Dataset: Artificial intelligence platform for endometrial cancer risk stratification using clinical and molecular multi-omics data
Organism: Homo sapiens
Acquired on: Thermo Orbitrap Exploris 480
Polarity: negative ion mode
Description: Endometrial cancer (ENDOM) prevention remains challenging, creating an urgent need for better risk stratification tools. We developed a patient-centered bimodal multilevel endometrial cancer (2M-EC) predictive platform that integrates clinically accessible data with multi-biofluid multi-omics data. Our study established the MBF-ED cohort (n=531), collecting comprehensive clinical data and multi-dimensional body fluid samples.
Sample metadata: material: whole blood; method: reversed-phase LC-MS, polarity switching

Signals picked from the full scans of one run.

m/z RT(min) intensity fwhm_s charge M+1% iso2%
424.885 6.78 6.0e6 5 1 18 52
385.238 6.78 5.7e6 3 1 29 -
647.235 6.78 3.0e6 5 - - -
422.887 6.78 2.8e6 5 1 21 -
434.266 6.78 2.0e6 4 - - -
615.246 6.78 1.8e6 5 1 33 -
96.960 6.78 1.6e6 6 - - -
265.063 6.78 1.3e6 6 - - -
367.227 6.78 1.2e6 3 - - -
437.240 6.78 1.0e6 3 - - -
628.307 6.78 9.7e5 5 - - -
139.113 6.78 7.9e5 4 - - -
329.233 6.79 6.2e6 8 1 18 -
627.374 6.79 2.6e6 5 1 48 -
267.121 6.79 2.3e6 4 - - -
167.108 6.79 2.2e6 4 - - -
270.096 6.79 2.0e6 4 - - -
581.239 6.79 9.8e5 2 - - -
449.131 6.79 9.6e5 7 - - -
197.910 6.79 8.3e5 3 - - -
345.155 6.79 6.2e5 5 - - -
471.113 6.79 6.1e5 5 - - -
244.908 6.80 5.8e6 5 1 7 88
397.205 6.80 5.5e6 5 1 22 -
624.338 6.80 4.4e6 7 1 35 -
469.226 6.80 3.9e6 4 1 28 -
240.058 6.80 3.3e6 3 1 7 -
241.056 6.80 2.4e6 4 - - -
351.163 6.80 1.9e6 7 - - -
646.320 6.80 1.6e6 7 1 37 -
233.067 6.80 1.1e6 9 - - -
395.153 6.80 7.3e5 5 - - -
233.057 6.80 5.8e5 7 - - -
583.312 6.80 5.8e5 8 1 47 -
497.275 6.81 6.0e6 5 1 29 -
443.156 6.81 3.1e6 5 - - -
509.275 6.81 2.3e6 4 1 37 -
248.902 6.81 1.7e6 5 - - -
271.063 6.81 1.3e6 7 - - -
348.275 6.81 1.2e6 4 - - -
195.913 6.81 8.4e5 3 - - -
465.138 6.81 7.9e5 5 - - -
288.619 6.81 5.5e5 4 - - -
220.941 6.82 3.2e6 5 1 10 69
254.090 6.82 1.9e6 7 2 36 -
204.958 6.82 7.5e5 3 - - -
212.078 6.82 6.3e5 7 - - -
579.278 6.82 5.7e5 3 - - -
231.059 6.83 6.4e6 7 2 22 -
567.317 6.83 5.5e6 8 1 31 8
232.059 6.83 4.9e6 8 2 27 -
446.291 6.83 4.6e6 4 1 35 -
359.124 6.83 1.4e6 5 - - -
96.960 6.83 1.1e6 2 - - -
244.138 6.83 1.0e6 9 - - -
660.342 6.83 1.0e6 4 - - -
239.129 6.83 7.8e5 3 - - -
461.131 6.83 5.8e5 6 - - -
483.113 6.83 5.5e5 9 - - -
308.161 6.83 5.5e5 5 - - -
252.073 6.84 2.4e6 3 - - -
478.198 6.84 2.1e6 4 1 26 -
311.223 6.84 1.3e6 5 1 20 -
363.163 6.84 1.1e6 9 - - -
78.959 6.84 8.3e5 22 - - -
455.228 6.84 8.1e5 4 - - -
323.223 6.84 5.8e5 3 - - -
485.327 6.84 5.7e5 5 - - -
251.129 6.86 8.0e5 3 - - -
597.235 6.87 1.2e6 6 1 37 -
509.239 6.87 6.8e5 11 1 33 -
239.075 6.88 4.3e6 7 2 23 -
269.137 6.88 2.4e6 3 - - -
451.177 6.88 2.2e6 5 1 31 -
454.152 6.88 1.6e6 5 1 23 -
221.155 6.88 1.4e6 4 - - -
96.960 6.88 1.4e6 6 - - -
287.126 6.88 1.1e6 4 - - -
137.097 6.88 1.0e6 3 - - -
461.239 6.88 1.0e6 4 1 22 -
265.144 6.89 4.7e6 4 1 16 -
121.102 6.89 4.7e6 4 - - -
115.076 6.89 2.4e6 5 - - -
272.111 6.89 1.3e6 4 - - -
344.157 6.89 1.1e6 7 2 47 -
181.087 6.89 9.8e5 4 - - -
274.192 6.89 8.1e5 4 - - -
291.083 6.89 7.9e5 5 - - -
503.302 6.89 7.0e5 3 - - -
279.079 6.89 5.5e5 5 - - -
89.024 6.90 5.0e6 15 - - -
302.661 6.90 1.3e6 6 2 37 -
379.195 6.90 1.2e6 7 1 21 -
250.070 6.90 1.2e6 9 - - -
652.344 6.90 9.8e5 5 1 38 -
340.000 6.90 9.2e5 4 - - -
320.174 6.90 9.0e5 4 2 42 -
546.208 6.90 8.5e5 8 - - -
353.173 6.90 7.1e5 3 - - -
271.228 6.90 6.5e5 5 - - -
223.051 6.90 6.5e5 4 - - -
226.067 6.90 6.3e5 7 - - -
676.419 6.90 6.0e5 3 - - -
641.354 6.91 1.8e6 4 1 42 -
417.213 6.91 1.7e6 4 - - -
249.111 6.91 1.0e6 4 - - -
477.162 6.91 8.9e5 7 1 31 -
223.170 6.92 3.4e6 4 1 15 -
141.092 6.92 9.8e5 3 - - -
583.276 6.92 9.6e5 4 1 36 -
239.067 6.92 5.7e5 4 - - -
245.067 6.93 4.3e6 7 2 26 -
313.119 6.93 2.6e6 4 - - -
471.242 6.93 2.6e6 4 1 30 -
155.027 6.93 2.4e6 4 1 12 32
596.287 6.93 1.4e6 4 1 23 -
225.070 6.94 5.6e6 7 2 25 -
163.076 6.94 2.6e6 4 1 10 10
287.612 6.94 1.6e6 7 2 38 -
493.244 6.94 9.6e5 4 1 33 -
425.200 6.94 8.3e5 5 1 30 -
399.221 6.94 7.9e5 3 - - -
422.230 6.94 6.7e5 3 - - -
243.160 6.95 4.9e6 7 1 14 -
266.888 6.95 1.2e6 4 - - -
264.891 6.95 9.6e5 5 - - -
277.181 6.95 8.5e5 5 - - -
487.343 6.95 7.6e5 6 1 42 -
382.203 6.95 7.2e5 4 1 34 -
300.200 6.95 6.7e5 4 - - -
709.377 6.95 6.6e5 4 1 36 -
247.095 6.97 6.1e6 9 1 15 -
121.102 6.97 5.1e6 4 1 11 -
545.204 6.97 2.1e6 9 - - -
309.170 6.97 1.4e6 4 1 32 -
387.254 6.97 1.2e6 4 - - -
233.079 6.97 9.2e5 9 - - -
471.311 6.97 7.6e5 6 - - -
625.340 6.97 7.5e5 5 - - -
333.207 6.97 6.8e5 5 - - -
211.134 6.98 3.0e6 4 1 12 -
465.249 6.98 2.1e6 5 - - -
496.273 6.98 1.7e6 4 - - -
404.213 6.98 1.2e6 5 - - -
96.960 6.98 1.2e6 7 - - -
223.134 6.98 7.6e5 5 - - -
167.144 6.98 5.5e5 3 - - -
270.207 6.99 6.1e6 3 1 17 -
469.226 6.99 2.8e6 7 1 26 -
485.327 6.99 1.5e6 3 1 35 -
240.082 6.99 1.5e6 10 2 22 -
577.299 6.99 1.2e6 5 1 32 -
209.118 6.99 8.6e5 5 - - -
579.262 6.99 6.3e5 5 - - -
275.090 6.99 5.7e5 4 - - -
580.273 6.99 5.5e5 4 - - -
253.108 7.00 3.1e6 5 1 15 -
473.288 7.00 2.3e6 4 1 31 -
265.108 7.00 1.8e6 7 1 27 -
213.149 7.00 1.4e6 5 - - -
155.108 7.00 1.0e6 3 - - -
331.191 7.00 9.8e5 4 - - -
237.149 7.00 9.3e5 4 - - -
201.025 7.00 7.7e5 3 - - -
225.111 7.00 6.8e5 4 - - -
501.322 7.00 6.0e5 5 - - -
482.183 7.01 3.4e6 4 1 28 -
479.208 7.01 2.6e6 5 1 30 -
199.170 7.01 2.5e6 4 1 11 -
415.216 7.01 2.4e6 10 1 22 -
277.142 7.01 2.2e6 4 - - -
269.176 7.01 1.4e6 5 - - -
407.280 7.01 1.3e6 4 1 36 -
489.270 7.01 1.2e6 7 1 28 -
282.628 7.01 1.1e6 4 2 27 -
405.229 7.01 8.5e5 4 - - -
427.216 7.02 3.9e6 5 1 29 -
466.198 7.02 8.1e5 5 - - -
345.165 7.02 7.4e5 5 2 39 -
213.067 7.02 7.1e5 4 - - -
143.991 7.02 6.2e5 73 - - -
465.193 7.02 6.2e5 5 - - -
335.223 7.03 1.7e6 7 1 22 -
267.160 7.03 1.6e6 8 - - -
317.212 7.03 1.2e6 4 - - -
625.361 7.03 9.3e5 3 - - -
441.213 7.03 9.2e5 4 - - -
528.177 7.03 6.8e5 5 - - -
199.134 7.03 5.8e5 5 - - -
207.139 7.04 2.6e6 4 1 14 -
493.280 7.04 9.9e5 5 - - -
544.173 7.04 5.6e5 3 - - -
121.029 7.05 3.5e6 12 - - -
115.076 7.05 2.9e6 27 - - -
323.186 7.05 2.0e6 5 - - -
466.257 7.05 1.9e6 4 1 29 -
478.198 7.05 1.7e6 4 - - -
399.184 7.05 1.1e6 5 - - -
265.181 7.05 9.6e5 3 - - -
255.079 7.05 7.2e5 3 - - -
389.270 7.06 4.5e6 4 1 32 -
191.108 7.06 3.0e6 7 - - -
465.138 7.06 2.4e6 9 1 28 -
761.337 7.06 2.3e6 3 1 39 -
195.139 7.06 2.2e6 3 - - -
427.132 7.06 1.9e6 4 1 38 36
239.129 7.06 1.7e6 3 - - -
533.180 7.06 1.5e6 5 1 27 -
325.202 7.06 8.8e5 5 - - -
433.280 7.06 8.8e5 3 - - -
739.355 7.06 6.7e5 3 - - -
201.026 7.06 6.2e5 12 - - -
537.250 7.08 2.9e6 5 1 40 -
392.692 7.08 1.8e6 5 2 43 -
437.161 7.08 1.6e6 5 1 23 -
309.171 7.08 1.4e6 5 - - -
200.012 7.08 1.3e6 3 - - -
489.247 7.08 1.2e6 4 1 26 -
310.838 7.08 1.1e6 4 - - -
329.176 7.08 8.3e5 3 - - -
449.131 7.08 6.7e5 7 - - -
786.391 7.08 6.6e5 5 1 58 -
308.840 7.08 5.6e5 4 - - -
163.076 7.09 6.2e6 4 1 12 -
295.131 7.09 1.5e6 4 - - -
603.222 7.09 1.3e6 5 1 49 -
351.163 7.09 1.1e6 11 1 29 -
299.186 7.09 6.1e5 15 - - -
625.204 7.09 5.9e5 5 - - -
225.059 7.10 3.5e6 10 2 24 -
387.254 7.10 2.9e6 4 1 25 -
333.207 7.10 1.6e6 4 - - -
313.238 7.10 1.1e6 5 1 22 -
345.228 7.10 8.2e5 4 - - -
327.218 7.11 5.9e6 4 1 17 -
473.218 7.11 3.9e6 4 1 30 9
249.111 7.11 1.7e6 7 1 15 -
445.296 7.11 8.4e5 3 - - -
471.312 7.11 8.1e5 4 1 40 -
265.063 7.11 7.7e5 9 - - -
225.064 7.11 7.5e5 5 - - -
596.357 7.11 5.5e5 5 - - -
277.181 7.12 3.4e6 4 1 17 -
253.144 7.12 3.1e6 4 1 16 -
177.092 7.12 1.4e6 5 - - -
225.111 7.13 4.1e6 3 1 12 -
249.186 7.13 2.1e6 3 - - -
337.238 7.13 1.4e6 5 1 24 -
201.150 7.13 1.4e6 3 1 16 -
195.103 7.13 7.9e5 4 - - -
385.238 7.13 6.4e5 3 - - -
211.095 7.13 5.9e5 3 - - -
193.160 7.14 2.9e6 4 1 16 -
378.153 7.14 1.6e6 3 1 26 -
298.185 7.14 1.3e6 4 - - -
183.139 7.14 1.3e6 4 - - -
255.620 7.14 1.2e6 7 2 41 -
336.657 7.14 1.2e6 6 2 44 -
528.177 7.14 1.0e6 4 1 28 -
192.116 7.14 7.6e5 4 - - -
447.260 7.14 7.4e5 4 - - -
211.152 7.14 7.2e5 3 - - -
305.212 7.14 5.6e5 3 - - -
510.253 7.15 5.5e6 5 1 37 -
221.155 7.15 5.0e6 4 1 19 -
329.233 7.15 4.3e6 5 1 21 -
227.129 7.15 2.3e6 4 1 19 -
279.158 7.15 2.2e6 5 1 16 -
220.147 7.15 2.0e6 4 - - -
375.179 7.15 1.8e6 4 1 21 -
319.131 7.15 1.7e6 5 1 23 -
295.624 7.15 1.5e6 5 2 42 -
211.134 7.15 1.5e6 11 - - -
96.960 7.15 1.2e6 68 - - -
185.118 7.15 1.0e6 5 - - -
269.137 7.15 9.2e5 4 - - -
532.235 7.15 8.9e5 5 1 31 -
272.111 7.15 8.1e5 4 - - -
341.170 7.15 7.4e5 6 - - -
453.301 7.15 5.8e5 4 - - -
435.221 7.16 1.5e6 6 1 25 -
345.171 7.16 1.1e6 4 - - -
247.170 7.16 6.3e5 6 - - -
121.029 7.17 3.0e6 3 - - -
371.191 7.17 2.7e6 4 1 21 -
543.376 7.17 1.2e6 3 1 26 -
226.181 7.17 7.1e5 4 - - -
215.165 7.17 6.8e5 3 - - -
308.660 7.17 5.5e5 7 - - -
309.668 7.19 1.9e6 5 2 48 -
647.342 7.19 1.4e6 5 1 43 -
493.244 7.19 1.2e6 5 1 40 -
343.129 7.19 1.1e6 5 - - -
489.285 7.19 8.4e5 3 - - -
312.176 7.20 4.8e6 4 2 35 -
625.359 7.20 4.6e6 5 1 36 -
401.201 7.20 1.3e6 5 1 22 -
485.327 7.20 1.0e6 5 - - -
242.176 7.21 3.9e6 4 1 12 -
469.364 7.21 2.5e6 4 1 27 -
331.191 7.21 1.9e6 5 1 22 -
295.154 7.21 1.1e6 7 - - -
227.165 7.21 7.2e5 5 - - -
532.360 7.21 6.7e5 4 - - -
264.625 7.21 6.1e5 6 - - -
528.263 7.22 4.5e6 6 1 33 6
611.380 7.22 3.5e6 6 1 37 7
305.176 7.22 1.9e6 4 1 20 -
213.186 7.22 1.1e6 5 - - -
453.232 7.22 6.1e5 5 - - -
466.198 7.22 5.8e5 3 - - -
253.083 7.23 6.1e6 4 1 11 -
550.245 7.23 2.1e6 5 1 30 -
433.280 7.23 1.6e6 5 1 34 -
303.668 7.23 1.2e6 5 2 44 -
367.135 7.23 1.0e6 5 - - -
223.170 7.23 8.2e5 6 - - -
401.302 7.23 8.2e5 4 1 32 -
545.145 7.23 7.4e5 3 - - -
261.631 7.23 6.6e5 3 - - -
304.630 7.23 6.2e5 5 2 38 -
399.186 7.24 2.3e6 9 1 20 -
449.161 7.24 8.0e5 4 - - -
503.321 7.24 7.6e5 4 1 29 -
279.158 7.25 1.5e6 4 - - -
237.149 7.25 1.4e6 4 - - -
627.373 7.25 1.3e6 7 1 27 -
147.118 7.25 7.2e5 5 - - -
121.029 7.26 3.5e6 9 - - -
327.218 7.26 2.5e6 4 1 20 -
281.176 7.26 2.4e6 10 - - -
489.270 7.26 2.4e6 5 1 33 -
269.176 7.26 1.8e6 11 - - -
469.297 7.26 1.5e6 3 - - -
385.205 7.26 9.6e5 6 - - -
425.200 7.26 7.9e5 5 - - -
369.154 7.26 7.0e5 5 1 31 -
298.127 7.26 6.0e5 3 - - -
511.302 7.27 4.0e6 4 1 27 -
897.619 7.27 2.7e6 3 1 39 -
612.312 7.27 2.7e6 4 1 32 -
548.232 7.27 2.6e6 4 1 38 -
470.288 7.27 1.9e6 4 1 36 -
445.296 7.27 1.6e6 4 - - -
469.226 7.27 1.1e6 6 1 25 -
387.185 7.27 8.5e5 4 - - -
386.306 7.27 7.9e5 3 - - -
598.296 7.27 7.1e5 4 - - -
487.343 7.27 6.9e5 5 - - -
546.284 7.27 6.6e5 3 - - -
516.294 7.29 3.3e6 4 - - -
919.602 7.29 3.2e6 3 1 77 28
506.265 7.29 2.7e6 4 1 31 32
239.165 7.29 1.4e6 7 - - -
134.895 7.29 5.9e5 6 - - -
694.316 7.29 5.5e5 4 - - -
225.186 7.30 5.6e6 4 1 12 -
567.317 7.30 4.0e6 4 1 32 -
179.108 7.30 2.1e6 3 - - -
480.167 7.30 9.7e5 3 - - -
367.213 7.30 7.8e5 5 - - -
589.299 7.30 7.5e5 5 - - -
169.123 7.31 2.9e6 3 - - -
343.212 7.31 2.1e6 11 1 17 -
430.296 7.31 2.1e6 5 1 34 -
549.289 7.31 1.5e6 5 1 54 -
390.240 7.31 1.4e6 3 - - -
389.269 7.31 1.4e6 5 - - -
435.311 7.31 1.3e6 5 1 21 -
375.183 7.31 1.1e6 7 - - -
738.420 7.32 1.9e6 3 1 42 -
235.170 7.32 1.8e6 4 1 19 -
760.401 7.32 1.3e6 3 1 38 -
479.301 7.32 1.1e6 4 1 32 -
318.980 7.32 7.5e5 4 - - -
427.216 7.33 5.8e6 5 1 27 -
179.144 7.33 5.8e6 4 1 15 -
89.024 7.33 4.6e6 47 - - -
245.116 7.33 4.4e6 3 1 18 -
352.101 7.33 4.1e6 4 - - -
371.109 7.33 4.0e6 4 1 16 -
601.201 7.33 1.9e6 3 - - -
557.237 7.33 1.9e6 3 - - -
579.219 7.33 1.7e6 3 - - -
347.064 7.33 1.5e6 3 - - -
291.083 7.33 1.4e6 3 - - -
325.082 7.33 1.3e6 3 - - -
275.165 7.33 1.1e6 4 - - -
191.108 7.33 1.1e6 4 - - -
357.093 7.33 9.2e5 5 - - -
453.112 7.33 8.7e5 4 - - -
280.612 7.33 7.4e5 5 2 36 -
367.049 7.33 6.7e5 3 - - -
321.147 7.34 4.4e6 5 - - -
377.270 7.34 3.7e6 4 1 26 -
374.083 7.34 2.3e6 4 - - -
447.296 7.34 6.2e5 12 - - -
312.176 7.35 2.4e6 5 1 27 -
459.274 7.35 1.3e6 5 1 32 -
473.289 7.35 9.7e5 5 1 34 -
